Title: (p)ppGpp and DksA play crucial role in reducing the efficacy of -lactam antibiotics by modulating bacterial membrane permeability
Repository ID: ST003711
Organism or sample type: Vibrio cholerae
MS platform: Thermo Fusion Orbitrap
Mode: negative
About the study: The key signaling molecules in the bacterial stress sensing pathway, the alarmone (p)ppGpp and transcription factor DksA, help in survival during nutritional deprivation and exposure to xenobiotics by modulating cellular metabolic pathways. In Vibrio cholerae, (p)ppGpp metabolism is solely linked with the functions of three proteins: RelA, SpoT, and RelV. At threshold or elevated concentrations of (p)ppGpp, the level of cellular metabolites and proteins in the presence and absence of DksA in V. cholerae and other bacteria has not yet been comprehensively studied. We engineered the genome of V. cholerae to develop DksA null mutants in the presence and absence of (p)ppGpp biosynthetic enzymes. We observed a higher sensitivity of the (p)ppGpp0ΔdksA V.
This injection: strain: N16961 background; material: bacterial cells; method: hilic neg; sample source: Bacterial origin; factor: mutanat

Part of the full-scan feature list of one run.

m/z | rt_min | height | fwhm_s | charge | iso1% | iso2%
144.923 | 1.53 | 1.5e4 | 9 | - | - | -
185.057 | 1.53 | 1.5e4 | 11 | - | - | -
168.857 | 1.53 | 1.4e4 | 9 | - | - | -
186.041 | 1.53 | 1.4e4 | 11 | - | - | -
708.352 | 1.53 | 1.4e4 | 7 | - | - | -
159.845 | 1.53 | 1.4e4 | 7 | - | - | -
338.689 | 1.53 | 1.3e4 | 9 | - | - | -
289.983 | 1.53 | 1.1e4 | 18 | - | - | -
221.971 | 1.53 | 1.1e4 | 11 | - | - | -
634.419 | 1.53 | 1.1e4 | 12 | - | - | -
166.860 | 1.53 | 1.1e4 | 12 | - | - | -
94.981 | 1.53 | 1.1e4 | 27 | - | - | -
166.833 | 1.53 | 8.7e3 | 7 | - | - | -
197.057 | 1.53 | 8.4e3 | 18 | - | - | -
208.062 | 1.53 | 8.2e3 | 16 | - | - | -
157.014 | 1.53 | 7.8e3 | 28 | - | - | -
188.056 | 1.53 | 7.3e3 | 12 | - | - | -
331.095 | 1.53 | 6.9e3 | 12 | - | - | -
140.035 | 1.53 | 6.9e3 | 12 | - | - | -
301.896 | 1.53 | 5.9e3 | 7 | - | - | -
338.167 | 1.53 | 5.8e3 | 7 | - | - | -
128.892 | 1.56 | 6.1e4 | 12 | - | - | -
130.889 | 1.56 | 5.9e4 | 14 | - | - | -
115.921 | 1.56 | 5.7e4 | 9 | - | - | -
144.870 | 1.56 | 4.2e4 | 16 | - | - | -
208.935 | 1.56 | 2.8e4 | 9 | - | - | -
301.104 | 1.56 | 2.4e4 | 16 | - | - | -
100.933 | 1.56 | 2.1e4 | 9 | - | - | -
136.893 | 1.56 | 2.1e4 | 14 | - | - | -
202.960 | 1.56 | 1.7e4 | 14 | - | - | -
134.865 | 1.56 | 1.1e4 | 35 | - | - | -
237.835 | 1.56 | 1.0e4 | 9 | - | - | -
264.055 | 1.56 | 9.0e3 | 9 | - | - | -
173.004 | 1.56 | 8.3e3 | 9 | - | - | -
210.000 | 1.56 | 7.2e3 | 9 | - | - | -
227.104 | 1.56 | 5.1e3 | 20 | - | - | -
112.897 | 1.59 | 4.4e4 | 59 | - | - | -
146.867 | 1.59 | 4.3e4 | 18 | - | - | -
148.864 | 1.59 | 1.6e4 | 14 | - | - | -
159.939 | 1.59 | 1.0e4 | 28 | - | - | -
265.133 | 1.59 | 9.7e3 | 37 | - | - | -
235.838 | 1.59 | 8.6e3 | 7 | - | - | -
124.051 | 1.59 | 7.0e3 | 12 | - | - | -
286.177 | 1.59 | 6.3e3 | 7 | - | - | -
410.222 | 1.62 | 5.5e4 | 30 | 1 | 24 | 30
178.843 | 1.62 | 7.4e3 | 11 | - | - | -
242.985 | 1.62 | 7.3e3 | 30 | - | - | -
176.843 | 1.62 | 6.9e3 | 14 | - | - | -
108.021 | 1.62 | 5.8e3 | 18 | - | - | -
87.045 | 1.65 | 2.1e4 | 30 | - | - | -
312.172 | 1.65 | 9.9e3 | 20 | - | - | -
849.471 | 1.65 | 7.7e3 | 9 | - | - | -
178.840 | 1.65 | 5.1e3 | 11 | - | - | -
949.245 | 1.68 | 1.1e4 | 23 | - | - | -
114.894 | 1.68 | 9.8e3 | 20 | - | - | -
185.022 | 1.68 | 7.8e3 | 14 | - | - | -
230.103 | 1.68 | 5.0e3 | 11 | - | - | -
703.641 | 1.71 | 9.8e3 | 48 | - | - | -
844.237 | 1.71 | 8.7e3 | 11 | - | - | -
111.031 | 1.71 | 8.6e3 | 14 | - | - | -
845.982 | 1.71 | 6.3e3 | 9 | - | - | -
449.174 | 1.74 | 6.1e4 | 18 | 1 | 29 | 36
202.028 | 1.74 | 1.6e4 | 16 | - | - | -
841.241 | 1.74 | 1.1e4 | 12 | - | - | -
308.236 | 1.74 | 1.1e4 | 25 | - | - | -
848.472 | 1.74 | 8.1e3 | 12 | - | - | -
112.017 | 1.77 | 3.2e4 | 20 | - | - | -
148.994 | 1.77 | 2.6e4 | 20 | - | - | -
366.250 | 1.77 | 7.8e3 | 12 | - | - | -
844.317 | 1.80 | 1.7e4 | 48 | - | - | -
216.905 | 1.80 | 1.6e4 | 53 | - | - | -
161.905 | 1.80 | 1.5e4 | 46 | - | - | -
163.902 | 1.80 | 1.4e4 | 50 | - | - | -
227.067 | 1.80 | 1.3e4 | 20 | - | - | -
111.005 | 1.80 | 1.1e4 | 20 | - | - | -
329.153 | 1.80 | 1.0e4 | 64 | - | - | -
846.315 | 1.80 | 9.6e3 | 16 | - | - | -
473.454 | 1.80 | 6.9e3 | 16 | - | - | -
168.067 | 1.83 | 1.3e4 | 23 | - | - | -
846.980 | 1.83 | 9.8e3 | 18 | - | - | -
661.995 | 1.83 | 8.9e3 | 11 | - | - | -
786.001 | 1.83 | 6.1e3 | 11 | - | - | -
950.244 | 1.85 | 1.3e4 | 37 | 1 | 55 | -
988.320 | 1.85 | 7.5e3 | 16 | - | - | -
298.070 | 1.88 | 5.8e4 | 39 | - | - | -
165.019 | 1.88 | 5.1e4 | 12 | - | - | -
137.035 | 1.88 | 4.6e4 | 28 | - | - | -
161.009 | 1.88 | 4.0e4 | 37 | - | - | -
265.041 | 1.88 | 4.0e4 | 27 | - | - | -
834.512 | 1.88 | 1.3e4 | 32 | - | - | -
700.312 | 1.88 | 1.2e4 | 43 | - | - | -
258.047 | 1.88 | 9.5e3 | 11 | - | - | -
817.676 | 1.88 | 9.0e3 | 20 | - | - | -
300.067 | 1.91 | 1.9e4 | 39 | - | - | -
702.310 | 1.91 | 1.4e4 | 46 | - | - | -
504.636 | 1.91 | 7.5e3 | 20 | - | - | -
731.001 | 1.94 | 1.4e4 | 18 | - | - | -
765.339 | 1.97 | 3.0e4 | 32 | - | - | -
190.037 | 1.97 | 2.7e4 | 25 | - | - | -
764.673 | 1.97 | 2.0e4 | 27 | - | - | -
821.005 | 1.97 | 1.8e4 | 23 | - | - | -
948.006 | 1.97 | 1.7e4 | 28 | - | - | -
781.675 | 1.97 | 1.6e4 | 32 | - | - | -
257.078 | 1.97 | 1.6e4 | 30 | - | - | -
930.264 | 1.97 | 1.4e4 | 25 | - | - | -
702.975 | 1.97 | 1.3e4 | 41 | - | - | -
841.741 | 1.97 | 1.2e4 | 32 | - | - | -
949.744 | 1.97 | 1.1e4 | 37 | 1 | 90 | -
917.511 | 1.97 | 1.0e4 | 16 | - | - | -
552.660 | 2.00 | 3.1e4 | 32 | - | - | -
676.334 | 2.00 | 2.7e4 | 34 | - | - | -
517.324 | 2.00 | 2.4e4 | 30 | - | - | -
642.330 | 2.00 | 2.4e4 | 34 | - | - | -
428.320 | 2.00 | 2.3e4 | 32 | - | - | -
605.663 | 2.00 | 2.0e4 | 27 | - | - | -
871.345 | 2.00 | 1.9e4 | 28 | - | - | -
501.653 | 2.00 | 1.8e4 | 27 | - | - | -
491.488 | 2.00 | 1.8e4 | 34 | - | - | -
732.666 | 2.00 | 1.7e4 | 25 | - | - | -
587.995 | 2.00 | 1.7e4 | 30 | - | - | -
843.651 | 2.00 | 1.7e4 | 44 | - | - | -
892.009 | 2.00 | 1.7e4 | 32 | 1 | 68 | -
925.679 | 2.00 | 1.5e4 | 25 | - | - | -
214.908 | 2.00 | 1.4e4 | 51 | - | - | -
870.679 | 2.00 | 1.4e4 | 27 | - | - | -
604.331 | 2.00 | 1.3e4 | 34 | - | - | -
747.671 | 2.00 | 1.0e4 | 27 | - | - | -
294.068 | 2.00 | 9.9e3 | 9 | - | - | -
505.967 | 2.00 | 9.0e3 | 28 | - | - | -
720.491 | 2.00 | 8.7e3 | 11 | - | - | -
183.103 | 2.00 | 7.7e3 | 9 | - | - | -
354.986 | 2.03 | 5.2e4 | 34 | - | - | -
356.983 | 2.03 | 5.2e4 | 28 | - | - | -
460.993 | 2.03 | 4.7e4 | 34 | - | - | -
515.993 | 2.03 | 4.1e4 | 28 | - | - | -
355.985 | 2.03 | 4.0e4 | 27 | - | - | -
327.486 | 2.03 | 3.7e4 | 23 | - | - | -
517.990 | 2.03 | 3.5e4 | 32 | 1 | 25 | -
411.983 | 2.03 | 3.5e4 | 34 | - | - | -
677.665 | 2.03 | 3.5e4 | 32 | - | - | -
302.981 | 2.03 | 3.1e4 | 28 | - | - | -
246.982 | 2.03 | 3.0e4 | 34 | - | - | -
382.486 | 2.03 | 2.9e4 | 27 | - | - | -
436.488 | 2.03 | 2.8e4 | 28 | - | - | -
481.323 | 2.03 | 2.8e4 | 27 | - | - | -
357.982 | 2.03 | 2.7e4 | 28 | - | - | -
490.490 | 2.03 | 2.6e4 | 27 | - | - | -
675.668 | 2.03 | 2.6e4 | 30 | - | - | -
445.322 | 2.03 | 2.5e4 | 21 | - | - | -
479.992 | 2.03 | 2.4e4 | 32 | - | - | -
358.980 | 2.03 | 2.3e4 | 32 | - | - | -
844.983 | 2.03 | 2.2e4 | 46 | - | - | -
837.674 | 2.03 | 2.0e4 | 34 | - | - | -
110.917 | 2.03 | 2.0e4 | 32 | - | - | -
837.756 | 2.03 | 1.9e4 | 25 | - | - | -
553.991 | 2.03 | 1.8e4 | 28 | - | - | -
513.996 | 2.03 | 1.8e4 | 27 | - | - | -
300.984 | 2.03 | 1.8e4 | 27 | - | - | -
146.967 | 2.03 | 1.8e4 | 28 | - | - | -
642.996 | 2.03 | 1.6e4 | 34 | - | - | -
836.758 | 2.03 | 1.5e4 | 30 | - | - | -
587.329 | 2.03 | 1.4e4 | 21 | - | - | -
464.321 | 2.03 | 1.4e4 | 30 | - | - | -
589.326 | 2.03 | 1.3e4 | 23 | - | - | -
943.347 | 2.03 | 1.3e4 | 18 | - | - | -
277.478 | 2.03 | 1.3e4 | 32 | - | - | -
623.331 | 2.03 | 1.3e4 | 23 | - | - | -
447.319 | 2.03 | 1.3e4 | 32 | - | - | -
252.974 | 2.03 | 1.2e4 | 34 | - | - | -
749.667 | 2.03 | 1.0e4 | 18 | - | - | -
385.482 | 2.03 | 1.0e4 | 14 | - | - | -
339.948 | 2.03 | 1.0e4 | 39 | - | - | -
821.670 | 2.03 | 1.0e4 | 28 | - | - | -
439.483 | 2.03 | 8.8e3 | 14 | - | - | -
505.302 | 2.03 | 8.7e3 | 34 | - | - | -
380.489 | 2.03 | 8.6e3 | 20 | - | - | -
218.903 | 2.03 | 8.5e3 | 48 | - | - | -
908.677 | 2.03 | 8.0e3 | 16 | - | - | -
409.986 | 2.06 | 6.4e4 | 28 | - | - | -
943.514 | 2.06 | 4.2e4 | 32 | 2 | 117 | -
982.011 | 2.06 | 3.9e4 | 30 | - | - | -
981.346 | 2.06 | 3.8e4 | 32 | 1 | 26 | 53
873.342 | 2.06 | 3.7e4 | 32 | - | - | -
835.510 | 2.06 | 3.0e4 | 34 | - | - | -
480.657 | 2.06 | 3.0e4 | 30 | - | - | -
461.991 | 2.06 | 2.9e4 | 32 | 3 | 67 | -
730.003 | 2.06 | 2.8e4 | 32 | - | - | -
408.988 | 2.06 | 2.8e4 | 30 | 3 | 56 | -
481.989 | 2.06 | 2.7e4 | 27 | - | - | -
982.677 | 2.06 | 2.6e4 | 34 | - | - | -
767.336 | 2.06 | 2.3e4 | 34 | - | - | -
661.329 | 2.06 | 2.0e4 | 25 | - | - | -
384.483 | 2.06 | 1.9e4 | 27 | - | - | -
876.006 | 2.06 | 1.8e4 | 30 | - | - | -
466.984 | 2.06 | 1.8e4 | 34 | - | - | -
446.653 | 2.06 | 1.8e4 | 28 | - | - | -
768.667 | 2.06 | 1.8e4 | 34 | - | - | -
929.008 | 2.06 | 1.7e4 | 18 | - | - | -
427.654 | 2.06 | 1.7e4 | 27 | - | - | -
661.995 | 2.06 | 1.7e4 | 18 | - | - | -
